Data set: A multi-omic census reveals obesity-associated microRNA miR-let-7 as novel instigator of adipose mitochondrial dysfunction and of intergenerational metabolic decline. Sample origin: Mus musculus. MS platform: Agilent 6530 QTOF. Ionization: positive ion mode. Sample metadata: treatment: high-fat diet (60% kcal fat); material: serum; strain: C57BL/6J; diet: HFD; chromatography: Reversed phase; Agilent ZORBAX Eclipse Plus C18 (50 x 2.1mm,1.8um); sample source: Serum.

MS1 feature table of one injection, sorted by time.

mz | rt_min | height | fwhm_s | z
201.977 | 9.80 | 9.4e2 | 5 | -
95.969 | 9.80 | 8.4e2 | 4 | -
67.936 | 9.80 | 8.1e2 | 10 | -
149.987 | 9.80 | 3.1e3 | 12 | -
258.886 | 9.80 | 2.0e3 | 13 | -
282.912 | 9.80 | 1.4e3 | 3 | -
156.967 | 9.80 | 1.1e3 | 9 | -
183.131 | 9.80 | 7.8e2 | 4 | -
98.967 | 9.81 | 1.2e3 | 13 | -
241.884 | 9.81 | 2.6e3 | 4 | -
108.961 | 9.81 | 2.1e3 | 18 | -
277.865 | 9.81 | 8.9e2 | 2 | -
299.907 | 9.81 | 7.6e2 | 4 | -
133.971 | 9.81 | 7.4e2 | 2 | -
140.993 | 9.82 | 8.8e2 | 8 | -
69.995 | 9.82 | 7.7e2 | 15 | -
328.917 | 9.82 | 1.1e3 | 6 | -
127.456 | 9.82 | 7.8e2 | 6 | -
178.990 | 9.82 | 7.0e2 | 19 | -
132.000 | 9.83 | 7.2e2 | 7 | -
100.934 | 9.83 | 1.2e3 | 11 | -
55.935 | 9.84 | 1.0e3 | 12 | -
145.979 | 9.84 | 9.2e2 | 2 | -
247.943 | 9.85 | 1.3e3 | 11 | -
117.934 | 9.85 | 7.6e2 | 12 | -
150.988 | 9.86 | 8.0e2 | 9 | -
142.093 | 9.86 | 1.0e3 | 3 | -
288.896 | 9.86 | 9.4e2 | 4 | -
924.008 | 9.86 | 8.1e2 | 2 | -
149.952 | 9.87 | 1.1e3 | 7 | -
171.990 | 9.87 | 8.2e2 | 3 | -
186.974 | 9.87 | 1.9e3 | 6 | -
441.293 | 9.87 | 9.4e2 | 1 | -
95.963 | 9.88 | 8.0e2 | 4 | -
328.918 | 9.88 | 7.5e2 | 5 | -
171.993 | 9.91 | 1.1e3 | 6 | -
924.018 | 9.92 | 6.9e2 | 7 | -
223.993 | 9.92 | 1.4e3 | 4 | -
117.934 | 9.93 | 8.8e2 | 2 | -
142.088 | 9.93 | 7.5e2 | 3 | -
247.943 | 9.93 | 1.5e3 | 4 | -
288.894 | 9.94 | 7.1e2 | 3 | -
179.992 | 9.95 | 7.7e2 | 3 | -
186.969 | 9.96 | 1.5e3 | 3 | -
151.034 | 9.96 | 8.8e2 | 12 | -
